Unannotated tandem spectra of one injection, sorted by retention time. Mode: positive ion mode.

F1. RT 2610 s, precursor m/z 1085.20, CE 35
ions <- data.frame(peak_mz = c(687.5699, 713.3246, 808.4391, 860.2668, 968.5088, 977.4062, 988.8843, 1013.6965, 1067.5186, 1080.7393),
  I = c(40.77, 37.62, 52.05, 78.03, 88.87, 36.91, 100.00, 51.76, 73.05, 37.40))

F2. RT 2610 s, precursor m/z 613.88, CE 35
ions <- data.frame(peak_mz = c(481.2257, 552.2579, 559.2368, 576.4622, 596.2406, 599.3875, 601.3196, 602.5952, 603.2256, 604.4310),
  I = c(47.39, 49.46, 87.65, 82.42, 100.00, 74.22, 53.08, 71.88, 58.89, 77.10))

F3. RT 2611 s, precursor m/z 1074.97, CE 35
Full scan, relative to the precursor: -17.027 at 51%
ions <- data.frame(peak_mz = c(614.4934, 824.1576, 830.1082, 842.4316, 935.4154, 1004.1350, 1012.8510, 1039.6658, 1049.6985, 1056.1917),
  I = c(40.60, 35.57, 42.58, 54.59, 56.01, 81.20, 89.55, 58.69, 100.00, 89.40))

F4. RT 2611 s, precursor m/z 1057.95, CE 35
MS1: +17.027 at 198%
ions <- data.frame(peak_mz = c(492.1695, 658.1014, 737.3464, 797.4678, 961.0291, 968.1465, 970.3811, 1039.2676, 1040.4412, 1043.3989),
  I = c(25.88, 47.68, 29.54, 66.70, 74.76, 100.00, 60.25, 25.83, 48.75, 44.26))

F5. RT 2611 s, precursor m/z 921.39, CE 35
ions <- data.frame(peak_mz = c(653.4990, 836.6089, 868.0871, 883.1013, 886.6507, 887.4572, 892.5057, 897.3093, 903.4807, 906.9232),
  I = c(69.58, 45.83, 50.39, 68.12, 71.88, 100.00, 47.05, 52.78, 98.58, 67.87))

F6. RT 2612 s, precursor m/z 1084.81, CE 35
ions <- data.frame(peak_mz = c(574.3434, 708.4294, 729.7092, 820.9573, 977.6309, 986.9886, 1018.2115, 1050.5029, 1057.0944, 1063.1742),
  I = c(24.52, 32.23, 39.94, 98.24, 36.38, 47.75, 43.43, 73.49, 100.00, 25.27))

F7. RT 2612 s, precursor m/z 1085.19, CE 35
ions <- data.frame(peak_mz = c(560.4553, 656.3167, 681.2192, 1010.6685, 1039.8667, 1045.6560, 1048.3285, 1059.0813, 1061.2937, 1067.0186),
  I = c(40.72, 43.75, 40.94, 36.57, 42.58, 63.96, 72.02, 54.88, 100.00, 96.29))

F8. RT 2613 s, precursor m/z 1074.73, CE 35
ions <- data.frame(peak_mz = c(482.1833, 610.4484, 756.1017, 847.9426, 952.3729, 991.7712, 1002.1284, 1013.2130, 1039.7563, 1057.7853),
  I = c(33.30, 61.38, 25.76, 71.39, 53.12, 31.08, 50.29, 100.00, 53.71, 36.21))

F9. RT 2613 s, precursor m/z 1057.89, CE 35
ions <- data.frame(peak_mz = c(635.0730, 770.9020, 776.5070, 895.8748, 910.5332, 953.4845, 960.5834, 996.7328, 1039.4443, 1042.8208),
  I = c(18.85, 37.65, 15.73, 18.52, 23.36, 62.70, 42.48, 19.38, 35.45, 100.00))

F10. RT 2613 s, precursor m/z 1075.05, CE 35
ions <- data.frame(peak_mz = c(497.4062, 602.7836, 900.3741, 918.4742, 924.2875, 926.5436, 950.4867, 1021.2456, 1051.1191, 1056.3613),
  I = c(34.11, 33.30, 28.27, 26.88, 79.69, 100.00, 58.94, 91.85, 80.03, 29.86))

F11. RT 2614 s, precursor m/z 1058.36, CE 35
ions <- data.frame(peak_mz = c(724.5864, 740.2633, 815.7953, 861.3896, 941.7451, 981.5925, 1032.8977, 1034.3318, 1040.5015, 1044.0703),
  I = c(27.08, 18.82, 19.85, 16.55, 34.35, 100.00, 67.97, 51.51, 68.80, 47.14))

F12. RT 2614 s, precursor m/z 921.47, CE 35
ions <- data.frame(peak_mz = c(555.6097, 707.5330, 730.8223, 745.8123, 756.9315, 790.3775, 810.8643, 869.8714, 899.8627, 904.4223),
  I = c(35.28, 63.09, 75.93, 54.00, 34.74, 44.17, 55.37, 100.00, 69.63, 66.94))

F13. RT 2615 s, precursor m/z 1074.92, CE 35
ions <- data.frame(peak_mz = c(455.3334, 526.2394, 852.0692, 853.6813, 872.6730, 956.4763, 971.1017, 1002.3602, 1024.6722, 1056.4753),
  I = c(31.25, 37.82, 47.83, 56.64, 52.00, 47.34, 66.89, 34.08, 92.97, 100.00))

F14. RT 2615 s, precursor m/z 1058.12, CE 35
ions <- data.frame(peak_mz = c(519.2865, 680.1865, 814.6619, 844.6083, 914.6934, 926.7036, 932.4536, 958.5289, 1028.6498, 1039.4969),
  I = c(40.23, 40.23, 63.43, 81.35, 89.89, 40.16, 46.34, 56.79, 96.04, 100.00))

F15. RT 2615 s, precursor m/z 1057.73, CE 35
ions <- data.frame(peak_mz = c(450.0880, 676.2789, 709.7075, 742.6436, 820.8269, 830.6140, 949.5337, 959.6418, 997.6488, 1020.4954),
  I = c(75.10, 60.11, 33.84, 83.15, 65.09, 55.66, 100.00, 58.69, 36.84, 40.14))

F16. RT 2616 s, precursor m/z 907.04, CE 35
ions <- data.frame(peak_mz = c(535.5589, 616.8118, 713.4089, 777.4654, 834.5168, 842.5426, 866.3350, 878.8930, 889.0756, 895.0883),
  I = c(30.35, 99.85, 42.04, 33.28, 42.14, 40.55, 88.48, 42.16, 100.00, 60.69))

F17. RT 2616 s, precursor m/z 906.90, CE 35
ions <- data.frame(peak_mz = c(759.4691, 787.6126, 797.4161, 832.3109, 850.1114, 856.9571, 862.5599, 863.9053, 895.5688, 898.2905),
  I = c(22.97, 29.74, 39.01, 24.30, 100.00, 33.11, 77.34, 66.60, 86.47, 22.06))

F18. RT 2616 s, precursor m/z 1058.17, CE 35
ions <- data.frame(peak_mz = c(418.3482, 773.6034, 798.3895, 861.2527, 1001.9242, 1004.1438, 1008.9835, 1026.3076, 1043.0908, 1044.7032),
  I = c(44.92, 41.75, 32.28, 35.25, 50.34, 32.13, 100.00, 64.31, 92.43, 69.48))

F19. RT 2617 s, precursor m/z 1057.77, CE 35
ions <- data.frame(peak_mz = c(892.6029, 911.4188, 948.1422, 975.7520, 979.4358, 986.5312, 992.4534, 999.7408, 1016.9456, 1030.5385),
  I = c(10.24, 12.23, 43.07, 16.91, 29.22, 39.60, 12.22, 10.24, 33.03, 100.00))

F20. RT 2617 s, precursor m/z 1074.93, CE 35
ions <- data.frame(peak_mz = c(433.8902, 850.8778, 901.6000, 902.9835, 912.1345, 989.1118, 1019.6174, 1036.8265, 1056.8442, 1057.5613),
  I = c(35.86, 42.70, 74.61, 79.00, 41.89, 35.55, 100.00, 57.76, 33.23, 57.96))

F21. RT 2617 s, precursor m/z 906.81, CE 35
ions <- data.frame(peak_mz = c(699.6503, 783.2526, 792.2208, 803.7707, 843.2981, 855.2203, 871.3884, 876.7306, 888.3839, 898.0760),
  I = c(41.02, 43.95, 53.66, 40.67, 100.00, 68.41, 39.77, 43.43, 55.81, 42.72))

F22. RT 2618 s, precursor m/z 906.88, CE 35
ions <- data.frame(peak_mz = c(569.5891, 653.3876, 757.8719, 855.0291, 857.0823, 869.4598, 873.2339, 888.3289, 889.6602, 893.3920),
  I = c(42.36, 38.06, 47.80, 35.35, 68.31, 77.15, 100.00, 41.19, 43.87, 34.52))

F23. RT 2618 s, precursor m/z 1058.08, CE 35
ions <- data.frame(peak_mz = c(394.2937, 611.6284, 618.9479, 877.1031, 911.5299, 948.5657, 1010.2679, 1029.9114, 1039.4589, 1045.7423),
  I = c(32.69, 73.05, 74.61, 49.22, 90.97, 45.12, 50.44, 89.75, 48.36, 100.00))

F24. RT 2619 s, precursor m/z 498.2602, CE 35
ions <- data.frame(peak_mz = c(177.0512, 234.0657, 248.0800, 304.2572, 305.2004, 322.2530, 347.2714, 348.2224, 480.4612, 481.4270),
  I = c(10.97, 100.00, 6.79, 8.51, 11.54, 82.96, 3.36, 11.18, 22.83, 28.52))

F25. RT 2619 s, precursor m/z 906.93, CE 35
ions <- data.frame(peak_mz = c(516.8412, 653.3593, 846.9528, 862.4470, 870.9291, 873.1867, 875.6146, 889.3870, 891.6952, 896.3199),
  I = c(25.78, 45.48, 28.05, 73.34, 50.59, 66.16, 100.00, 31.45, 38.84, 32.52))

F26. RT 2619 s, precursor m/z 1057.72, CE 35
ions <- data.frame(peak_mz = c(555.4633, 588.0761, 731.3704, 841.4707, 956.7828, 962.9685, 972.6484, 995.1600, 1040.6093, 1045.6091),
  I = c(41.85, 47.90, 35.40, 45.53, 33.01, 65.28, 36.01, 100.00, 97.02, 80.52))

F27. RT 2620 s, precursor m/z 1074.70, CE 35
ions <- data.frame(peak_mz = c(347.0342, 394.1587, 614.4935, 797.7867, 939.6942, 945.7842, 949.0092, 971.1980, 1025.9216, 1058.0022),
  I = c(5.84, 12.62, 10.62, 12.15, 9.19, 16.87, 58.98, 16.86, 56.01, 100.00))

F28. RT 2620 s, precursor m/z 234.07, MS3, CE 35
ions <- data.frame(peak_mz = c(176.9822),
  I = c(100.00))

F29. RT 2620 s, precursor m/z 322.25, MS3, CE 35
ions <- data.frame(peak_mz = c(155.1517, 176.9652, 234.1072, 248.1935, 251.1049, 265.1635, 304.5345, 305.2748),
  I = c(2.85, 5.36, 48.75, 19.20, 39.16, 6.51, 14.49, 100.00))

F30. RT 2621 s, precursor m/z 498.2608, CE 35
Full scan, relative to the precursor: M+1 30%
ions <- data.frame(peak_mz = c(177.1231, 234.0876, 248.1207, 251.1343, 304.2885, 305.3061, 322.2237, 348.2932, 480.3421, 481.3594),
  I = c(15.33, 100.00, 6.35, 4.16, 15.37, 13.01, 80.42, 8.92, 19.45, 32.93))

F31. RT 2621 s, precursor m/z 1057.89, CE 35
ions <- data.frame(peak_mz = c(367.2247, 558.1909, 732.6519, 833.6267, 929.3275, 955.6085, 1003.3040, 1018.1604, 1029.9861, 1041.8582),
  I = c(20.84, 21.35, 16.13, 35.16, 50.39, 27.98, 16.44, 100.00, 31.05, 19.86))

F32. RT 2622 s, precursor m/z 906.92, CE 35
ions <- data.frame(peak_mz = c(516.7731, 653.4569, 831.6136, 842.5945, 862.8168, 876.7747, 877.3748, 892.0508, 893.2626, 893.8672),
  I = c(43.41, 48.78, 44.51, 53.08, 45.63, 53.61, 100.00, 54.88, 41.36, 73.93))

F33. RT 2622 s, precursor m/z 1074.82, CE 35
ions <- data.frame(peak_mz = c(711.5262, 814.1904, 992.5663, 993.2682, 1025.6936, 1034.8994, 1038.0674, 1044.3945, 1045.5200, 1047.3717),
  I = c(24.96, 17.36, 24.35, 29.57, 30.81, 32.30, 100.00, 19.60, 27.27, 18.64))

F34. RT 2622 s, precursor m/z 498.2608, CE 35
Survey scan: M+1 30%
ions <- data.frame(peak_mz = c(176.9641, 234.1148, 235.1684, 304.2482, 305.2395, 322.2325, 323.3235, 480.4872, 481.3672, 482.4354),
  I = c(19.82, 100.00, 27.49, 10.48, 18.74, 83.25, 28.47, 15.56, 37.43, 22.17))

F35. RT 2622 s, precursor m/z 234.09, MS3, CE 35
ions <- data.frame(peak_mz = c(176.3981, 177.0020, 219.0507),
  I = c(9.53, 100.00, 3.72))

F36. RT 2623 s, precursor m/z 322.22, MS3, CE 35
ions <- data.frame(peak_mz = c(155.1287, 176.8642, 234.0564, 248.1788, 251.1298, 265.2192, 304.2510, 305.2026),
  I = c(2.53, 6.73, 21.31, 14.03, 21.72, 2.74, 6.43, 100.00))

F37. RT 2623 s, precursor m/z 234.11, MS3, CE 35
ions <- data.frame(peak_mz = c(176.0068, 176.9927, 219.0730),
  I = c(3.85, 100.00, 2.48))

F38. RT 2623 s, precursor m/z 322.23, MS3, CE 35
ions <- data.frame(peak_mz = c(146.1982, 176.9726, 234.1287, 248.1357, 251.1541, 265.2100, 305.2596),
  I = c(5.09, 8.45, 38.77, 10.75, 17.99, 2.47, 100.00))

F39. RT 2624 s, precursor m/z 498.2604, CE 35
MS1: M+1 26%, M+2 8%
ions <- data.frame(peak_mz = c(177.0902, 233.1975, 234.1139, 248.0758, 304.3513, 305.2905, 322.3343, 348.2531, 480.3528, 481.3443),
  I = c(16.17, 4.86, 100.00, 7.68, 11.79, 12.13, 95.31, 10.69, 20.47, 41.19))

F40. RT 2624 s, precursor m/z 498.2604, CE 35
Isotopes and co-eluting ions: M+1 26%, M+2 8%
ions <- data.frame(peak_mz = c(176.9807, 234.1452, 235.1626, 304.2551, 305.3281, 322.2288, 323.2928, 480.4868, 481.3632, 482.3456),
  I = c(15.04, 100.00, 22.47, 12.45, 12.34, 75.98, 24.48, 19.13, 31.30, 16.31))

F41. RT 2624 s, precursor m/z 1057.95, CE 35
ions <- data.frame(peak_mz = c(486.0948, 673.0732, 814.8546, 816.7629, 828.3640, 867.6389, 928.7471, 996.3754, 1026.8168, 1039.9541),
  I = c(23.40, 21.80, 38.67, 33.98, 21.04, 50.34, 100.00, 19.45, 50.05, 23.56))

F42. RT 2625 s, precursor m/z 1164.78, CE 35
ions <- data.frame(peak_mz = c(613.5718, 778.6439, 932.4789, 1078.9055, 1128.5632, 1129.7114, 1130.5586, 1134.1465, 1144.7319, 1146.8944),
  I = c(33.89, 50.34, 54.83, 73.83, 45.85, 66.46, 63.87, 61.77, 100.00, 79.35))

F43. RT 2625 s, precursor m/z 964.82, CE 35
ions <- data.frame(peak_mz = c(856.3356, 886.8200, 892.6973, 909.3566, 912.0633, 924.4850, 939.5441, 946.4449, 947.4819, 950.9052),
  I = c(69.29, 25.32, 37.94, 42.55, 27.78, 34.33, 28.74, 100.00, 47.17, 27.29))

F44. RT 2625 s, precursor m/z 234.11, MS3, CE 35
ions <- data.frame(peak_mz = c(176.9703),
  I = c(100.00))

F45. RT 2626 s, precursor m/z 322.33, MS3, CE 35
ions <- data.frame(peak_mz = c(128.9787, 155.1998, 176.9682, 234.1806, 248.0731, 251.1783, 265.2114, 304.3894, 305.3096),
  I = c(2.32, 3.70, 11.62, 28.76, 17.30, 19.38, 7.20, 12.22, 100.00))

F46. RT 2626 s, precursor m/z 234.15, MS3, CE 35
ions <- data.frame(peak_mz = c(176.3332, 177.0316, 219.0960),
  I = c(8.13, 100.00, 6.10))

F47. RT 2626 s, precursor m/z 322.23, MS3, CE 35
ions <- data.frame(peak_mz = c(154.9965, 177.0153, 234.1657, 248.1798, 251.1705, 265.1351, 305.1799),
  I = c(7.01, 5.99, 31.62, 14.61, 20.85, 5.27, 100.00))

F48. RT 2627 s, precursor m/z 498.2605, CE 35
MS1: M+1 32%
ions <- data.frame(peak_mz = c(177.0117, 234.0678, 235.1284, 304.2518, 305.1932, 322.2422, 323.2992, 480.4636, 481.4173, 482.3530),
  I = c(13.90, 100.00, 34.38, 9.86, 14.99, 60.94, 33.40, 13.67, 36.52, 25.12))

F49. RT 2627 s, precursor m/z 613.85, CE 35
ions <- data.frame(peak_mz = c(501.0825, 520.7093, 556.3637, 573.3439, 595.3859, 596.3600, 599.2949, 600.1929, 602.6363, 604.7586),
  I = c(50.44, 36.45, 33.54, 57.57, 34.23, 80.22, 43.80, 38.65, 82.76, 100.00))

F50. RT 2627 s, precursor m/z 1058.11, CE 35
ions <- data.frame(peak_mz = c(351.9098, 385.6799, 741.3397, 896.3716, 972.8456, 974.5535, 1007.2905, 1010.8597, 1040.3489, 1043.9385),
  I = c(30.83, 11.60, 13.95, 20.31, 37.43, 19.21, 41.02, 100.00, 39.09, 19.19))

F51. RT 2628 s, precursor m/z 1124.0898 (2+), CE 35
ions <- data.frame(peak_mz = c(1887.3463, 1919.2955, 1936.5491, 1955.4218, 1957.8309, 1977.3318, 1979.9635, 1983.4821, 1991.2745, 1997.2094),
  I = c(12.05, 11.83, 25.49, 11.65, 24.12, 34.03, 54.49, 16.66, 32.89, 100.00))

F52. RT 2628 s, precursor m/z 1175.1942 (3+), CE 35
ions <- data.frame(peak_mz = c(1158.9143, 1479.0433, 1867.3326, 1893.6329, 1932.2103, 1971.6287, 1973.0880, 1980.4260, 1991.0833, 1993.3710),
  I = c(3.52, 4.86, 7.21, 9.65, 100.00, 4.84, 44.80, 4.97, 19.26, 6.65))

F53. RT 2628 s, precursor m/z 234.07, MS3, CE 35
ions <- data.frame(peak_mz = c(176.0788, 177.0797, 219.2495),
  I = c(3.85, 100.00, 2.46))

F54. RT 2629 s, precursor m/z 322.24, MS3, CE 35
ions <- data.frame(peak_mz = c(129.3059, 146.0830, 155.0736, 172.1787, 177.0698, 234.2289, 248.2847, 251.1233, 265.2797, 305.0832),
  I = c(2.56, 2.23, 9.80, 2.10, 3.64, 41.02, 34.62, 24.11, 6.17, 100.00))

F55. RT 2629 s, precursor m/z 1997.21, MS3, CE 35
ions <- data.frame(peak_mz = c(1897.0874, 1920.7012, 1932.4851, 1934.7493, 1935.3782, 1950.3423, 1962.3206, 1974.9094, 1976.5779, 1983.7422),
  I = c(35.25, 54.35, 42.65, 89.21, 100.00, 60.69, 17.94, 70.95, 16.02, 33.84))

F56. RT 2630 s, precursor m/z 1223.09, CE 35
ions <- data.frame(peak_mz = c(776.3046, 1053.8291, 1091.1313, 1109.0223, 1154.0175, 1160.7034, 1187.8336, 1196.3008, 1201.8411, 1204.4409),
  I = c(76.90, 60.79, 90.19, 33.86, 87.99, 54.25, 43.02, 63.09, 100.00, 77.69))

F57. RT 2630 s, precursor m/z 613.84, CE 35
ions <- data.frame(peak_mz = c(399.1404, 400.7931, 519.5020, 529.4577, 541.5084, 563.1989, 565.3129, 599.1680, 599.8278, 605.4084),
  I = c(44.87, 44.07, 49.39, 75.98, 100.00, 57.47, 44.80, 65.19, 68.75, 34.94))

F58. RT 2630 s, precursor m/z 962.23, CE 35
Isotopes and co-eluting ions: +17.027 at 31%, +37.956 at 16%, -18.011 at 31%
ions <- data.frame(peak_mz = c(430.1572, 776.9778, 803.4634, 839.3630, 879.3818, 914.8609, 917.2018, 924.4245, 936.2898, 949.7516),
  I = c(40.92, 56.45, 97.61, 34.01, 43.07, 48.39, 38.16, 59.72, 75.39, 100.00))

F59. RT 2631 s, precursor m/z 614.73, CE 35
ions <- data.frame(peak_mz = c(518.2326, 527.0754, 532.3807, 540.5674, 544.7906, 577.2929, 590.2679, 590.9160, 600.6688, 605.4046),
  I = c(19.03, 16.08, 14.45, 28.69, 100.00, 30.52, 71.48, 17.03, 21.01, 26.59))

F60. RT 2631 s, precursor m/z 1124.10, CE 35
ions <- data.frame(peak_mz = c(708.7242, 752.5890, 869.3486, 952.5083, 990.1016, 1017.2919, 1051.0294, 1089.1429, 1090.3436, 1096.7249),
  I = c(23.67, 27.98, 25.78, 43.63, 23.36, 21.58, 25.54, 19.02, 51.22, 100.00))

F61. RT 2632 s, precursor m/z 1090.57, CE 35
ions <- data.frame(peak_mz = c(395.2617, 534.5111, 880.4381, 928.8337, 956.4462, 1004.0177, 1032.6844, 1058.2812, 1068.0947, 1072.1211),
  I = c(16.47, 32.62, 21.61, 31.76, 64.16, 100.00, 65.48, 77.98, 50.15, 45.56))

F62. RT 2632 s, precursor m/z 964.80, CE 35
ions <- data.frame(peak_mz = c(477.9156, 520.7679, 733.9427, 748.1816, 869.2465, 890.1078, 922.1522, 926.1537, 946.9703, 949.0616),
  I = c(42.50, 45.63, 72.56, 40.92, 48.90, 71.78, 100.00, 51.51, 84.91, 62.21))

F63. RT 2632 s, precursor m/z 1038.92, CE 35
ions <- data.frame(peak_mz = c(331.2696, 452.1046, 596.8867, 684.9133, 782.5724, 797.3611, 925.0416, 1002.2505, 1018.0096, 1020.4470),
  I = c(23.14, 30.18, 22.33, 17.24, 64.01, 27.17, 20.94, 37.60, 100.00, 43.04))

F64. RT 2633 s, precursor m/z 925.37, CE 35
ions <- data.frame(peak_mz = c(517.3787, 680.5396, 809.4547, 814.5617, 822.9215, 823.5452, 845.8791, 897.1654, 900.7934, 913.1995),
  I = c(100.00, 24.40, 37.01, 26.71, 60.99, 25.95, 20.91, 43.53, 49.32, 23.62))

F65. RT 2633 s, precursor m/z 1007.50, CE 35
ions <- data.frame(peak_mz = c(458.1378, 814.1943, 884.2269, 887.4032, 899.2236, 918.5107, 922.7537, 971.1107, 981.1005, 996.7083),
  I = c(16.33, 15.66, 35.01, 34.59, 26.59, 15.04, 100.00, 17.97, 18.41, 27.66))

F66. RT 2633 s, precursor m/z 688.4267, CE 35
ions <- data.frame(peak_mz = c(395.1599, 412.9677, 426.2115, 476.3028, 482.2239, 500.2351, 539.2328, 557.3337, 652.4232, 670.2410),
  I = c(76.66, 24.30, 50.49, 34.89, 60.21, 65.82, 100.00, 40.77, 50.39, 53.86))

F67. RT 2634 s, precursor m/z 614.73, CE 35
ions <- data.frame(peak_mz = c(517.5189, 526.6603, 544.6414, 545.4605, 574.0027, 577.3382, 590.2114, 596.4394, 597.5630, 605.4522),
  I = c(15.82, 18.65, 100.00, 15.05, 29.20, 23.29, 46.02, 23.17, 19.04, 16.28))

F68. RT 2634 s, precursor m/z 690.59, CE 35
ions <- data.frame(peak_mz = c(426.6818, 478.3236, 483.9425, 501.2165, 541.2935, 559.4988, 637.8895, 638.8558, 670.0078, 672.2996),
  I = c(90.04, 67.63, 81.05, 56.35, 49.00, 71.48, 83.06, 100.00, 89.36, 62.21))

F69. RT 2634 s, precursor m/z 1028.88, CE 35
ions <- data.frame(peak_mz = c(609.2058, 679.9819, 890.7352, 897.4758, 946.3550, 999.3126, 1000.7445, 1003.0687, 1008.1218, 1010.5961),
  I = c(54.15, 49.49, 54.44, 49.73, 94.34, 100.00, 41.06, 58.54, 70.07, 37.62))

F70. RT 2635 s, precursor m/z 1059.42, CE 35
ions <- data.frame(peak_mz = c(729.1196, 791.1473, 810.5851, 833.2849, 874.4385, 908.7780, 974.3804, 1011.9342, 1017.7407, 1030.7518),
  I = c(61.47, 29.86, 60.16, 84.28, 75.20, 59.18, 33.13, 50.93, 38.72, 100.00))

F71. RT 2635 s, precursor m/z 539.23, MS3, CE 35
ions <- data.frame(peak_mz = c(357.1755, 397.8431, 408.3726, 411.4551, 426.1781, 440.0781, 494.0101, 511.2571, 521.3588, 522.4690),
  I = c(12.77, 2.49, 4.10, 2.36, 100.00, 72.56, 2.10, 9.84, 19.17, 7.32))

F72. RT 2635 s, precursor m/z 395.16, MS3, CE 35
ions <- data.frame(peak_mz = c(184.9984, 213.1401, 282.1705, 324.1415, 367.1542),
  I = c(8.56, 26.64, 47.61, 7.87, 100.00))

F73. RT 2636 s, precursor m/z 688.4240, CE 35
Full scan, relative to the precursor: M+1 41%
ions <- data.frame(peak_mz = c(395.2405, 426.2510, 464.2366, 476.3442, 482.2805, 500.3591, 539.1992, 557.4308, 652.2962, 670.4274),
  I = c(74.37, 40.53, 36.28, 60.99, 47.97, 62.84, 100.00, 46.24, 52.93, 53.42))

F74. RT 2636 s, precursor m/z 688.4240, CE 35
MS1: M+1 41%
ions <- data.frame(peak_mz = c(395.1094, 426.0621, 476.2109, 482.2203, 500.2775, 539.2290, 540.2959, 557.2733, 652.3619, 670.3548),
  I = c(63.33, 44.87, 68.31, 61.52, 76.56, 100.00, 50.98, 41.31, 47.80, 46.36))

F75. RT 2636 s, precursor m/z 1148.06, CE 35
ions <- data.frame(peak_mz = c(545.1564, 665.4915, 712.4021, 822.1407, 857.5947, 894.5656, 918.9116, 994.3278, 1091.0537, 1129.5175),
  I = c(30.79, 50.20, 26.05, 54.25, 27.86, 37.21, 100.00, 33.69, 39.06, 80.52))

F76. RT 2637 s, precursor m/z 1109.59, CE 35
ions <- data.frame(peak_mz = c(319.9977, 654.4391, 908.1208, 910.6917, 1027.0822, 1027.7384, 1047.5144, 1055.3601, 1092.9501, 1095.4116),
  I = c(21.52, 30.66, 27.32, 23.39, 36.43, 28.88, 30.32, 23.58, 21.03, 100.00))

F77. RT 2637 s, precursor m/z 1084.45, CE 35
ions <- data.frame(peak_mz = c(840.6196, 949.6307, 954.3907, 965.7687, 970.6116, 1010.5870, 1046.4465, 1060.3231, 1065.5437, 1067.5363),
  I = c(96.14, 29.91, 98.54, 24.43, 80.76, 20.80, 35.16, 100.00, 20.72, 89.84))

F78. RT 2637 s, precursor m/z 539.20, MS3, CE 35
ions <- data.frame(peak_mz = c(326.9596, 357.2622, 379.9816, 408.8273, 426.1935, 440.1829, 493.8372, 511.3138, 521.4258, 522.1749),
  I = c(7.80, 7.69, 3.59, 4.07, 100.00, 70.12, 3.27, 11.44, 9.32, 12.21))

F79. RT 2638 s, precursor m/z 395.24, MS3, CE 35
ions <- data.frame(peak_mz = c(184.9277, 213.0908, 282.2081, 296.1651, 323.8190, 350.1202, 366.5290, 367.2390),
  I = c(9.59, 33.74, 92.43, 6.83, 2.48, 16.27, 9.23, 100.00))

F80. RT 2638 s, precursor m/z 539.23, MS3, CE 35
ions <- data.frame(peak_mz = c(326.9305, 357.1633, 412.0565, 426.1931, 439.5077, 440.2045, 494.0916, 511.0835, 521.1076, 522.2658),
  I = c(12.94, 4.83, 4.23, 100.00, 4.18, 55.81, 7.09, 14.88, 12.93, 19.80))

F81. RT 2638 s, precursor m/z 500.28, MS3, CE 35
ions <- data.frame(peak_mz = c(288.2051, 299.9107, 351.3820, 369.1300, 387.2861, 395.5920, 454.3336, 464.4264, 471.9716, 482.1708),
  I = c(29.42, 7.12, 8.45, 11.98, 8.98, 5.78, 10.77, 11.14, 4.32, 100.00))

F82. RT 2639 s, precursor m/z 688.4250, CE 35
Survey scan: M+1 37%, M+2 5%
ions <- data.frame(peak_mz = c(395.1198, 425.9691, 464.2037, 476.2994, 482.2480, 500.3035, 539.1763, 557.2925, 652.3128, 670.4647),
  I = c(57.37, 46.14, 28.30, 37.45, 50.68, 56.74, 100.00, 40.06, 39.70, 43.73))

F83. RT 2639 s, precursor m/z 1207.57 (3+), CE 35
ions <- data.frame(peak_mz = c(1901.7802, 1924.5880, 1942.4957, 1953.6809, 1963.5204, 1968.2687, 1971.5499, 1976.8303, 1989.5626, 1998.8124),
  I = c(10.99, 42.02, 8.76, 11.80, 29.64, 18.35, 9.20, 9.26, 20.53, 100.00))

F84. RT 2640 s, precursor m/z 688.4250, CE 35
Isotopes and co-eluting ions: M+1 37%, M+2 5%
ions <- data.frame(peak_mz = c(395.1313, 426.1385, 476.2405, 482.1437, 500.2044, 539.1782, 540.2442, 557.3229, 652.2970, 670.4052),
  I = c(62.21, 34.64, 75.59, 42.85, 63.23, 100.00, 54.93, 41.16, 58.40, 41.67))

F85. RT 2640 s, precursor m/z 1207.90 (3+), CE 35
ions <- data.frame(peak_mz = c(1185.8958, 1193.5499, 1896.7328, 1953.0570, 1958.7228, 1974.8339, 1980.2273, 1984.8163, 1995.0656, 1995.8944),
  I = c(24.30, 21.36, 24.21, 30.83, 21.63, 63.48, 60.64, 100.00, 26.83, 77.20))

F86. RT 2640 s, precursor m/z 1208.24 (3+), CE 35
ions <- data.frame(peak_mz = c(1310.1398, 1888.8435, 1929.0305, 1930.3529, 1944.1735, 1972.8015, 1977.8326, 1988.6775, 1996.6584, 1999.1332),
  I = c(12.72, 41.53, 32.62, 61.38, 24.68, 35.96, 69.87, 16.91, 13.05, 100.00))

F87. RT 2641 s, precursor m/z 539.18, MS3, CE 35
ions <- data.frame(peak_mz = c(327.0534, 357.2830, 398.0222, 408.2502, 426.0961, 440.1894, 494.1998, 511.4600, 521.2574, 522.3159),
  I = c(10.42, 5.23, 6.80, 3.74, 100.00, 69.14, 3.66, 7.57, 12.30, 20.35))

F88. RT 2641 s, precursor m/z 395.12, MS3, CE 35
ions <- data.frame(peak_mz = c(213.0839, 282.2507, 306.2137, 350.2517, 366.6159, 367.2405, 377.3925),
  I = c(43.19, 84.03, 5.00, 29.20, 14.17, 100.00, 2.75))

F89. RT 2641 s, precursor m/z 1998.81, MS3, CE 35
ions <- data.frame(peak_mz = c(1920.9011, 1932.8721, 1936.1953, 1948.5142, 1963.1101, 1974.1868, 1977.3201, 1982.3848, 1986.6641, 1988.3186),
  I = c(45.58, 66.02, 36.35, 43.04, 13.42, 100.00, 44.43, 9.58, 10.82, 75.68))

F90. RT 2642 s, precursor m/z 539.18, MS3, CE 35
ions <- data.frame(peak_mz = c(327.0368, 357.3517, 398.0800, 408.2746, 412.2618, 426.1505, 440.1415, 494.3076, 511.4465, 521.7288),
  I = c(11.71, 7.86, 6.56, 3.16, 2.92, 100.00, 83.15, 3.76, 6.30, 19.27))

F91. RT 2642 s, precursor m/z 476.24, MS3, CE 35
ions <- data.frame(peak_mz = c(144.9880, 173.1493, 201.2339, 276.1983, 288.0814, 327.0992, 345.1180, 430.3399, 440.4675, 458.3298),
  I = c(7.43, 14.66, 13.28, 93.12, 49.93, 45.39, 24.95, 9.76, 7.60, 100.00))

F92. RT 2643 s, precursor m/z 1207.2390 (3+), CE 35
ions <- data.frame(peak_mz = c(1921.4675, 1942.4005, 1947.1923, 1962.9738, 1966.0460, 1969.7611, 1974.1639, 1981.2643, 1987.4670, 1993.1746),
  I = c(19.62, 13.46, 5.20, 5.49, 16.50, 6.57, 100.00, 8.51, 3.50, 4.99))

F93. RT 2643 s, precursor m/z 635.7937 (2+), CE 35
ions <- data.frame(peak_mz = c(340.3734, 405.3066, 504.5474, 512.2888, 607.4163, 617.0285, 618.4399, 689.6995, 748.4233, 803.7934),
  I = c(34.03, 48.41, 42.63, 33.79, 81.54, 33.40, 57.62, 100.00, 43.38, 44.92))

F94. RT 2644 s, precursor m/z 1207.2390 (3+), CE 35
ions <- data.frame(peak_mz = c(1776.8407, 1938.8655, 1944.7360, 1951.5265, 1966.3947, 1971.6256, 1982.3640, 1984.8450, 1991.1769, 1998.9187),
  I = c(3.12, 2.37, 7.67, 4.08, 3.49, 5.69, 100.00, 6.78, 2.52, 21.74))

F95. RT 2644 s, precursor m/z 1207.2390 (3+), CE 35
ions <- data.frame(peak_mz = c(1942.6713, 1946.1575, 1958.8585, 1971.2742, 1972.3339, 1983.5447, 1987.3558, 1988.4358, 1996.1625, 1998.3762),
  I = c(100.00, 8.65, 7.76, 14.00, 46.90, 8.07, 10.53, 10.63, 63.57, 12.82))

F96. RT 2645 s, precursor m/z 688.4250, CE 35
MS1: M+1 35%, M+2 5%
ions <- data.frame(peak_mz = c(395.1419, 426.1526, 476.2301, 482.1408, 500.2328, 539.2436, 540.2010, 557.3724, 652.3388, 670.3105),
  I = c(71.09, 51.07, 45.26, 43.70, 69.24, 100.00, 69.48, 39.70, 45.09, 47.05))

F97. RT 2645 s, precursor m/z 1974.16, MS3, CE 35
ions <- data.frame(peak_mz = c(1819.5171, 1851.9561, 1867.1228, 1903.3184, 1926.2686, 1927.0793, 1949.1560, 1955.0320, 1961.3242, 1969.6577),
  I = c(6.00, 5.23, 5.44, 11.05, 100.00, 6.37, 10.35, 26.29, 6.20, 8.86))

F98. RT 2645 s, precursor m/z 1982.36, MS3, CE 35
ions <- data.frame(peak_mz = c(1794.7642, 1823.8899, 1870.7512, 1915.9441, 1920.5913, 1942.5398, 1953.3213, 1959.8440, 1971.6873, 1980.7317),
  I = c(19.89, 18.66, 37.35, 100.00, 15.58, 26.15, 68.07, 21.14, 46.88, 74.02))

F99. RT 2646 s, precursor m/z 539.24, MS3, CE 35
ions <- data.frame(peak_mz = c(243.5436, 327.0977, 377.3359, 411.5082, 426.2182, 440.2452, 494.4861, 511.3121, 521.6619, 522.4016),
  I = c(3.81, 21.37, 3.65, 6.70, 85.25, 100.00, 8.58, 17.07, 28.00, 32.28))

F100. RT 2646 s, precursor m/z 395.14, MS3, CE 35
ions <- data.frame(peak_mz = c(212.7693, 282.2635, 350.1008, 367.3205),
  I = c(59.96, 100.00, 11.88, 69.78))

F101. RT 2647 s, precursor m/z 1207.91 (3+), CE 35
ions <- data.frame(peak_mz = c(1793.5900, 1891.9359, 1901.6409, 1924.1705, 1959.3983, 1974.9373, 1978.9548, 1981.9764, 1995.0187, 1996.2911),
  I = c(47.90, 14.83, 21.75, 14.45, 14.90, 48.90, 100.00, 24.00, 16.56, 39.60))

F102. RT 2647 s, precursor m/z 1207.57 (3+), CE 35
ions <- data.frame(peak_mz = c(1834.9294, 1847.8959, 1866.1908, 1902.4420, 1915.5201, 1960.7780, 1961.9994, 1971.1461, 1985.9025, 1993.2625),
  I = c(25.49, 14.62, 5.73, 39.77, 100.00, 7.30, 17.85, 18.02, 10.21, 7.04))

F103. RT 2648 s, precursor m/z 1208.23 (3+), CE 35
ions <- data.frame(peak_mz = c(1924.2218, 1933.8768, 1966.4352, 1972.7660, 1974.4115, 1985.6292, 1989.5787, 1990.3214, 1991.2756, 1996.0309),
  I = c(23.29, 43.77, 17.14, 26.05, 81.05, 13.95, 35.18, 20.42, 14.95, 100.00))

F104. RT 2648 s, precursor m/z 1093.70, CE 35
ions <- data.frame(peak_mz = c(695.2130, 848.3616, 859.7869, 894.0813, 965.4055, 979.5199, 1035.3827, 1058.3389, 1075.6666, 1076.6074),
  I = c(27.32, 28.15, 6.92, 8.48, 8.47, 12.73, 83.98, 13.65, 100.00, 33.35))

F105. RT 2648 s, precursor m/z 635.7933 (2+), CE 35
ions <- data.frame(peak_mz = c(444.3495, 505.1866, 522.5495, 579.9439, 622.3942, 689.8642, 733.0926, 734.1042, 755.7418, 804.0298),
  I = c(55.37, 72.02, 64.36, 61.23, 82.13, 67.63, 100.00, 62.45, 71.73, 55.27))

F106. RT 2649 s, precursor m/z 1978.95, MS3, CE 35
ions <- data.frame(peak_mz = c(1809.1665, 1857.3779, 1874.5500, 1927.2214, 1941.6914, 1951.4387, 1955.5881, 1958.3337, 1975.5647, 1977.0640),
  I = c(23.40, 53.27, 15.58, 26.05, 64.99, 22.88, 16.10, 99.61, 100.00, 16.11))

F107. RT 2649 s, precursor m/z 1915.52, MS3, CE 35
ions <- data.frame(peak_mz = c(1773.6592, 1801.9275, 1835.1882, 1856.4807, 1858.3616, 1878.3320, 1879.7153, 1907.0120, 1908.3035, 1913.3665),
  I = c(6.21, 12.49, 6.90, 20.07, 20.68, 14.44, 12.43, 100.00, 10.74, 33.86))

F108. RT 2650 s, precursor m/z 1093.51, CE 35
ions <- data.frame(peak_mz = c(740.4237, 833.4131, 846.1268, 858.6486, 926.9008, 927.5281, 948.5066, 961.5662, 983.7935, 1076.8440),
  I = c(71.53, 31.42, 67.19, 36.06, 29.59, 24.15, 24.63, 100.00, 36.04, 68.12))

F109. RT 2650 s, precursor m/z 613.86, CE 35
ions <- data.frame(peak_mz = c(397.2006, 409.6584, 444.2723, 559.8320, 586.3787, 595.4151, 597.4979, 598.4214, 600.2126, 604.5233),
  I = c(35.21, 38.18, 50.63, 91.75, 32.37, 81.74, 41.21, 66.16, 39.09, 100.00))

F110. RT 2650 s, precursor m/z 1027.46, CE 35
ions <- data.frame(peak_mz = c(330.9518, 506.7021, 576.3362, 716.3161, 807.8993, 861.5056, 906.5618, 931.7112, 940.1415, 1009.2637),
  I = c(23.89, 21.97, 24.48, 25.68, 100.00, 29.79, 41.65, 25.49, 22.92, 21.37))

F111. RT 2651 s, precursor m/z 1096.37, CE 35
ions <- data.frame(peak_mz = c(655.0774, 850.5618, 874.7709, 893.8853, 987.2694, 1011.8033, 1052.3916, 1056.1750, 1074.8304, 1081.9998),
  I = c(73.14, 80.81, 100.00, 91.70, 62.70, 61.67, 98.14, 74.37, 57.03, 63.67))

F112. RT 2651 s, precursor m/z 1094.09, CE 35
ions <- data.frame(peak_mz = c(595.4360, 920.8063, 964.5999, 1055.0663, 1057.5345, 1060.4177, 1066.6233, 1070.5856, 1075.2449, 1078.0081),
  I = c(21.61, 27.12, 25.46, 63.09, 62.35, 32.47, 70.61, 31.64, 49.41, 100.00))

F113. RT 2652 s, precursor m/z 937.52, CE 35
ions <- data.frame(peak_mz = c(500.0846, 811.6697, 818.0621, 818.8853, 856.5456, 891.2215, 892.2167, 900.5289, 903.7916, 920.4933),
  I = c(25.54, 20.47, 21.91, 41.58, 72.90, 100.00, 38.79, 32.01, 31.74, 45.75))

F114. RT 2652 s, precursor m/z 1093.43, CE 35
ions <- data.frame(peak_mz = c(709.4366, 790.5709, 833.5968, 942.9971, 1064.8302, 1069.2937, 1072.4325, 1079.0752, 1081.1332, 1083.5870),
  I = c(56.54, 56.74, 38.01, 65.97, 53.27, 37.08, 37.18, 72.07, 100.00, 44.41))

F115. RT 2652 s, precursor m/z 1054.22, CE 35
ions <- data.frame(peak_mz = c(583.5454, 713.5278, 770.6423, 810.4692, 880.0872, 983.9695, 1004.2345, 1036.3358, 1037.4270, 1041.7438),
  I = c(34.28, 18.74, 41.46, 24.30, 21.22, 32.71, 18.36, 75.78, 26.12, 100.00))

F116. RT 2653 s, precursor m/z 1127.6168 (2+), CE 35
ions <- data.frame(peak_mz = c(1875.3806, 1906.0861, 1915.7522, 1920.2806, 1934.7682, 1940.9988, 1966.0922, 1991.4667, 1992.1603, 1993.1990),
  I = c(23.73, 65.48, 15.09, 44.46, 16.43, 24.71, 95.36, 26.37, 100.00, 24.43))

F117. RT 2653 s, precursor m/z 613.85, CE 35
ions <- data.frame(peak_mz = c(493.9933, 523.9261, 535.3472, 569.0019, 581.9695, 587.7802, 595.6580, 596.4872, 599.5496, 600.2347),
  I = c(18.74, 27.08, 40.28, 20.69, 19.45, 20.90, 19.13, 33.25, 45.56, 100.00))

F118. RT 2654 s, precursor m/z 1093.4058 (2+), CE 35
ions <- data.frame(peak_mz = c(1802.3622, 1853.4291, 1882.2795, 1904.8578, 1914.9124, 1961.6384, 1967.1951, 1970.5817, 1975.8529, 1987.3505),
  I = c(16.21, 25.42, 31.15, 14.04, 10.75, 100.00, 55.32, 33.50, 13.22, 95.17))

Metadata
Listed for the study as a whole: food metagenome, blank sample
Acquired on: LTQ-FT (Thermo Fisher Scientific)
Sample: food: Bread; organism: food metagenome
Data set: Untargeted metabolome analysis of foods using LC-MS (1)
